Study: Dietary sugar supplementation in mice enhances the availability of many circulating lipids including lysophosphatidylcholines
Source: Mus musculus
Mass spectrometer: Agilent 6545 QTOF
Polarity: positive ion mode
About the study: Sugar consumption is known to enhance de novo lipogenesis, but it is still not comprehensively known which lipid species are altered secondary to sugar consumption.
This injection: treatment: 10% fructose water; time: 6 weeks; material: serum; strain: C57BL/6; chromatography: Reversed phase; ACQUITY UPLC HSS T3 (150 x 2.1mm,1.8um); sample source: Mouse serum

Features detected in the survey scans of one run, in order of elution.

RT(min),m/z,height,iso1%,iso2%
23.67,867.8,3.4e2,-,-
23.68,906.8,1.9e3,58,20
23.68,549.5,1.0e3,38,-
23.68,1055.9,9.5e2,75,-
23.68,1046.9,5.4e2,52,-
23.68,962.8,4.4e2,-,-
23.68,478.4,3.6e2,-,-
23.69,502.4,1.9e3,47,-
23.69,812.7,4.0e2,-,-
23.70,917.8,1.9e3,-,-
23.70,283.3,6.3e2,-,-
23.70,889.8,4.8e2,-,-
23.70,716.4,4.3e2,-,-
23.70,905.8,1.1e3,-,-
23.70,947.7,6.3e2,-,-
23.72,551.5,3.6e2,-,-
23.73,916.8,1.6e3,-,-
23.74,915.8,1.5e3,-,-
23.75,956.9,2.1e3,61,-
23.75,603.5,1.3e3,38,-
23.75,895.7,1.2e3,-,-
23.75,857.8,6.7e2,60,-
23.75,941.8,5.1e2,-,-
23.75,440.4,4.2e2,-,-
23.75,700.5,3.9e2,-,-
23.76,881.8,2.4e3,27,-
23.76,1350.4,9.5e2,125,-
23.77,987.9,1.0e3,-,-
23.77,896.7,7.7e2,-,-
23.78,952.8,2.3e3,-,-
23.78,912.8,1.2e3,64,-
23.78,938.8,5.6e2,-,-
23.78,912.9,4.3e2,-,-
23.78,936.9,3.7e2,-,-
23.79,704.5,4.9e2,-,-
23.79,716.6,4.7e2,-,-
23.79,1377.4,3.5e2,123,-
23.80,283.3,7.8e2,-,-
23.80,964.7,5.2e2,73,-
23.80,921.7,7.9e2,-,-
23.80,963.7,4.5e2,-,-
23.80,937.7,4.3e2,-,-
23.81,1035.9,7.6e2,-,-
23.81,908.8,4.2e2,-,-
23.82,502.4,2.3e3,41,-
23.82,1021.9,2.1e3,-,-
23.82,864.8,1.1e3,47,-
23.82,975.8,9.2e2,-,-
23.82,938.8,5.9e2,91,-
23.82,1046.9,5.7e2,85,-
23.83,929.8,8.8e2,-,-
23.83,501.4,6.6e2,-,-
23.83,848.5,5.2e2,-,-
23.84,955.8,1.3e3,-,-
23.84,810.8,1.0e3,60,-
23.84,528.4,5.2e2,-,-
23.84,982.9,4.8e2,-,-
23.84,990.7,4.8e2,67,-
23.84,881.8,3.7e2,-,-
23.84,981.8,3.5e2,-,-
23.85,906.8,1.6e3,71,22
23.85,841.7,4.3e2,-,-
23.85,867.7,2.0e3,61,18
23.85,934.9,1.3e3,-,-
23.85,283.3,1.1e3,-,-
23.85,515.4,5.0e2,-,-
23.86,893.8,1.6e3,68,-
23.86,727.6,1.3e3,-,-
23.86,957.8,9.7e2,-,-
23.87,529.4,3.8e2,-,-
23.88,662.6,6.9e2,-,-
23.88,487.4,4.3e2,-,-
23.88,748.5,4.1e2,-,-
23.88,284.3,4.1e2,-,-
23.89,726.6,2.3e3,-,-
23.89,381.4,9.1e2,31,-
23.90,893.8,1.7e3,-,-
23.90,368.3,9.9e2,-,-
23.90,1037.9,7.8e2,-,-
23.90,367.3,2.4e3,-,-
23.90,672.5,9.7e2,-,-
23.90,979.9,6.8e2,-,-
23.91,478.4,3.5e2,-,-
23.92,1022.9,2.1e3,81,-
23.92,914.8,2.0e3,78,-
23.92,1036.9,8.5e2,-,-
23.92,1496.5,4.2e2,-,-
23.93,1364.1,9.5e2,113,-
23.93,283.3,7.3e2,-,-
23.93,1424.4,6.6e2,123,-
23.93,338.3,5.3e2,-,-
23.93,1039.9,4.7e2,103,-
23.94,949.9,1.5e3,64,-
23.94,709.5,1.1e3,52,-
23.95,303.2,1.0e3,-,-
23.95,159.1,3.9e2,-,-
23.95,855.7,2.0e3,66,17
23.95,923.8,8.3e2,-,-
23.98,908.8,2.1e3,27,-
23.98,897.7,1.0e3,65,-
23.99,919.8,7.9e2,-,-
23.99,552.5,3.7e2,-,-
24.00,907.8,9.6e2,-,-
24.01,917.8,2.4e3,73,-
24.01,908.8,1.8e3,-,-
24.01,551.5,7.1e2,-,-
24.02,943.8,7.9e2,-,-
24.02,859.8,4.6e2,-,-
24.04,931.8,1.3e3,-,-
24.04,151.1,9.1e2,-,-
24.04,1498.4,6.5e2,-,-
24.04,1499.4,1.1e3,114,-
24.04,248.2,5.5e2,-,-
24.04,260.2,4.5e2,-,-
24.04,191.2,4.4e2,-,-
24.04,234.2,3.8e2,-,-
24.05,201.2,1.6e3,-,-
24.05,273.3,1.3e3,-,-
24.05,1065.9,5.8e2,73,-
24.05,255.2,4.1e2,-,-
24.06,219.2,1.9e3,-,-
24.06,203.2,1.9e3,18,-
24.06,217.2,1.8e3,17,-
24.06,287.3,1.7e3,30,-
24.06,165.2,1.5e3,-,-
24.06,261.3,1.3e3,-,-
24.06,329.2,1.2e3,-,-
24.06,207.2,8.7e2,-,-
24.06,313.3,7.6e2,-,-
24.06,245.2,7.5e2,-,-
24.06,173.1,5.4e2,-,-
24.06,327.3,5.3e2,-,-
24.07,247.2,2.1e3,-,-
24.07,189.2,1.8e3,18,-
24.07,229.2,1.8e3,-,-
24.07,299.3,6.4e2,-,-
24.07,150.1,4.8e2,-,-
24.08,741.6,2.4e3,59,17
24.08,151.1,1.1e3,-,-
24.08,784.7,7.0e2,63,-
24.08,798.7,4.3e2,-,-
24.08,1416.2,4.1e2,112,-
24.08,202.2,3.8e2,-,-
24.09,177.2,8.3e2,-,-
24.09,271.2,4.7e2,-,-
24.09,1012.9,2.4e3,60,26
24.09,864.8,1.9e3,-,-
24.09,283.3,6.5e2,-,-
24.09,501.4,5.3e2,-,-
24.09,940.8,4.9e2,68,-
24.10,381.4,1.8e3,36,-
24.10,735.5,1.4e3,54,-
24.10,984.9,4.0e2,-,-
24.10,914.8,3.9e2,-,-
24.10,979.9,3.6e2,85,-
24.11,908.8,1.5e3,57,-
24.11,933.8,1.1e3,-,-
24.11,751.6,6.0e2,-,-
24.11,777.5,4.3e2,-,-
24.13,1024.9,7.5e2,73,-
24.13,677.6,5.0e2,-,-
24.13,908.9,5.0e2,-,-
24.13,638.6,4.3e2,-,-
24.14,935.9,1.6e3,-,-
24.14,367.3,1.1e3,-,-
24.14,515.4,5.5e2,-,-
24.14,1001.9,5.1e2,-,-
24.14,487.4,3.9e2,-,-
24.14,954.9,1.8e3,70,-
24.14,895.8,1.2e3,71,-
24.14,283.3,1.0e3,-,-
24.14,838.8,8.9e2,55,-
24.14,707.6,7.7e2,-,-
24.15,647.6,7.3e2,49,-
24.15,733.6,6.9e2,-,-
24.15,225.2,4.2e2,-,-
24.15,211.2,4.0e2,-,-
24.16,1342.1,9.9e2,107,-
24.18,1572.4,5.3e2,128,-
24.18,385.4,3.6e2,-,-
24.19,256.3,6.8e2,-,-
24.19,301.3,4.7e2,-,-
24.20,303.2,6.9e2,-,-
24.20,699.6,6.8e2,-,-
24.20,329.2,6.1e2,-,-
24.20,395.4,6.0e2,-,-
24.20,166.2,5.9e2,-,-
24.21,235.2,2.1e3,-,-
24.21,285.3,2.0e3,-,-
24.21,271.2,1.3e3,-,-
24.21,220.2,1.2e3,-,-
24.21,283.3,9.6e2,-,-
24.21,241.2,8.8e2,-,-
24.21,180.2,4.5e2,-,-
24.22,299.3,1.6e3,-,-
24.22,255.2,1.2e3,-,-
24.22,812.7,6.4e2,75,-
24.22,1363.2,6.0e2,121,-
24.22,761.7,6.0e2,-,-
24.23,221.2,2.7e3,17,-
24.23,313.3,2.6e3,30,-
24.23,159.1,2.2e3,-,-
24.23,173.1,1.4e3,-,-
24.23,327.3,8.1e2,-,-
24.23,860.8,4.5e2,-,-
24.23,732.7,4.0e2,-,-
24.24,151.1,2.6e3,19,-
24.24,207.2,2.4e3,-,-
24.24,187.1,1.7e3,-,-
24.24,150.1,1.4e3,-,-
24.24,202.2,7.5e2,-,-
24.24,275.3,6.2e2,-,-
24.25,676.6,8.0e2,-,-
24.25,236.2,4.1e2,-,-
24.26,286.3,4.4e2,-,-
24.27,1646.4,4.5e2,153,-
24.27,936.6,4.5e2,-,-
24.28,577.5,3.7e2,-,-
24.29,922.9,2.2e3,60,21
24.29,711.5,9.6e2,-,-
24.29,961.9,6.2e2,-,-
24.29,605.6,5.6e2,-,-
24.29,946.9,4.5e2,75,-
24.30,986.9,3.9e2,-,-
24.31,1368.2,2.5e3,91,-
24.31,1014.9,2.4e3,71,27
24.31,956.9,1.2e3,-,-
24.32,883.8,1.5e3,66,-
24.32,937.8,5.1e2,-,-
24.32,1145.0,4.3e2,73,-
24.33,678.6,1.5e3,-,-
24.33,935.8,1.2e3,72,-
24.33,957.9,1.2e3,41,-
24.33,283.3,1.0e3,-,-
24.33,1026.9,6.5e2,61,-
24.33,712.6,4.9e2,-,-
24.33,487.4,4.5e2,-,-
24.33,980.9,4.0e2,-,-
24.34,256.3,1.0e3,-,-
24.34,731.6,4.5e2,-,-
24.34,912.8,3.4e2,-,-
24.35,721.6,2.5e3,49,13
24.35,381.4,8.9e2,-,-
24.35,747.6,8.8e2,-,-
24.35,679.6,8.7e2,-,-
24.35,719.6,5.8e2,-,-
24.36,515.4,6.7e2,-,-
24.36,225.2,5.1e2,-,-
24.37,672.5,9.1e2,-,-
24.37,687.6,9.0e2,-,-
24.37,211.2,5.6e2,-,-
24.37,689.6,4.1e2,-,-
24.38,918.8,9.4e2,-,-
24.38,698.6,5.2e2,-,-
24.38,440.4,4.9e2,-,-
24.38,687.6,1.5e3,-,-
24.38,1294.1,1.2e3,96,-
24.38,283.3,1.1e3,-,-
24.38,730.6,4.3e2,-,-
24.38,731.6,3.8e2,-,-
24.39,1056.0,3.7e2,73,-
24.40,892.8,8.8e2,61,-
24.40,301.3,5.3e2,-,-
24.40,944.9,3.5e2,-,-
24.41,688.6,9.7e2,-,-
24.41,299.3,9.6e2,-,-
24.41,919.9,6.0e2,-,-
24.41,391.3,3.6e2,-,-
24.42,261.3,1.8e3,-,-
24.43,244.2,1.4e3,-,-
24.43,150.1,9.1e2,-,-
24.43,260.2,9.0e2,-,-
24.43,218.2,6.6e2,-,-
24.43,737.7,4.8e2,-,-
24.43,151.1,2.2e3,-,-
24.43,179.2,2.0e3,-,-
24.43,313.3,1.8e3,24,-
24.43,207.2,1.5e3,-,-
24.43,159.1,1.3e3,-,-
24.43,187.1,1.1e3,-,-
24.43,663.5,6.1e2,-,-
24.44,165.2,2.5e3,-,-
24.44,205.2,2.4e3,20,-
24.44,245.2,1.6e3,29,-
24.44,221.2,1.6e3,-,-
24.44,235.2,1.5e3,-,-
24.44,285.3,1.3e3,28,-
24.44,1315.2,1.1e3,82,-
24.44,271.2,8.9e2,-,-
24.44,173.1,7.7e2,-,-
24.44,647.6,6.6e2,54,-
24.45,836.8,9.1e2,-,-
24.45,255.2,6.0e2,-,-
24.45,482.4,3.7e2,-,-
24.45,563.5,3.6e2,-,-
24.46,194.2,5.4e2,-,-
24.46,262.3,5.3e2,-,-
24.46,241.2,5.0e2,-,-
24.47,1320.2,2.2e3,-,-
24.47,275.3,5.6e2,-,-
24.47,327.3,4.7e2,-,-
24.47,166.2,3.9e2,-,-
24.48,836.8,1.1e3,66,-
24.49,1321.2,2.4e3,50,16
24.49,862.8,1.5e3,72,23
24.49,888.8,9.9e2,-,-
24.49,1045.0,7.5e2,-,-
24.52,1044.0,1.1e3,-,-
24.52,889.8,8.1e2,-,-
24.52,990.9,4.8e2,-,-
24.52,1046.0,3.4e2,-,-
24.53,959.9,1.0e3,42,-
24.53,880.8,1.0e3,59,-
24.53,914.9,4.4e2,-,-
24.54,990.9,8.2e2,66,-
24.55,695.6,2.5e3,-,-
24.55,976.9,2.0e3,72,25
24.55,958.9,1.7e3,-,-
24.55,1002.9,1.5e3,69,22
24.55,283.3,1.2e3,-,-
24.55,1017.0,7.4e2,-,-
24.55,1029.0,6.4e2,83,-
24.55,239.2,3.5e2,-,-
24.56,723.6,1.9e3,53,-
24.56,1346.2,1.5e3,90,-
24.56,964.9,1.2e3,89,-
24.56,1372.2,1.0e3,128,-
24.56,515.4,7.4e2,-,-
24.56,950.9,6.6e2,-,-
24.56,1008.9,4.9e2,74,-
24.56,701.6,4.8e2,-,-
24.56,984.9,3.7e2,-,-
24.56,964.9,3.5e2,-,-
24.57,938.9,1.3e3,66,-
24.57,713.6,6.2e2,-,-
24.57,1034.9,4.5e2,95,-
24.57,529.4,4.3e2,-,-
24.57,915.9,3.6e2,-,-
24.58,966.9,4.1e2,-,-
24.58,367.3,8.4e2,-,-
24.58,714.6,8.0e2,-,-
24.58,478.4,3.7e2,-,-
24.60,744.7,1.6e3,64,25
24.60,1334.2,5.4e2,84,-
24.60,1360.2,4.8e2,120,-
24.62,163.1,4.1e2,-,-
24.63,382.4,5.3e2,-,-
24.63,1323.2,5.7e2,-,-
24.63,1349.2,5.6e2,-,-
24.64,685.6,2.3e3,50,19
24.64,515.4,7.5e2,41,-
24.64,765.6,5.4e2,-,-
24.64,263.2,3.7e2,-,-
24.65,283.3,1.5e3,-,-
24.65,381.4,1.3e3,-,-
24.65,673.6,1.2e3,60,-
24.65,920.9,5.6e2,61,-
24.65,281.2,5.3e2,-,-
24.65,946.9,5.2e2,-,-
24.65,1336.2,5.1e2,79,-
24.66,711.6,4.0e2,-,-
24.67,940.9,5.8e2,75,-
24.67,914.9,4.6e2,-,-
24.67,947.9,3.8e2,-,-
24.69,960.9,1.2e3,70,-
24.69,699.6,6.0e2,50,-
24.69,974.9,5.1e2,68,-
24.69,591.6,3.6e2,-,-
24.70,986.9,7.7e2,66,-
24.70,892.9,5.2e2,-,-
24.70,942.9,5.2e2,72,-
24.70,948.9,4.7e2,-,-
24.71,864.8,2.3e3,62,19
24.71,934.9,1.4e3,61,-
24.71,838.8,4.5e2,59,-
24.72,565.6,3.6e2,-,-
24.73,890.9,2.3e3,61,-
24.73,916.9,1.6e3,61,-
24.73,163.1,1.2e3,-,-
24.73,151.1,9.3e2,-,-
24.74,299.3,7.8e2,-,-
24.74,1302.2,4.4e2,-,-
24.74,391.3,4.1e2,-,-
24.75,651.6,2.2e3,47,-
24.75,313.3,1.2e3,-,-
24.75,261.3,1.1e3,-,-
24.75,720.7,8.2e2,-,-
24.75,285.3,7.9e2,-,-
24.75,260.2,6.7e2,-,-
24.75,191.2,5.7e2,-,-
24.75,173.1,4.8e2,-,-
24.76,229.2,2.5e3,-,-
24.76,233.2,2.1e3,19,-
24.76,189.2,2.0e3,-,-
24.76,207.2,9.5e2,-,-
24.76,235.2,7.7e2,-,-
24.76,721.7,6.1e2,-,-
24.77,247.2,2.4e3,19,21
24.77,217.2,2.2e3,22,-
24.77,193.2,2.1e3,18,16
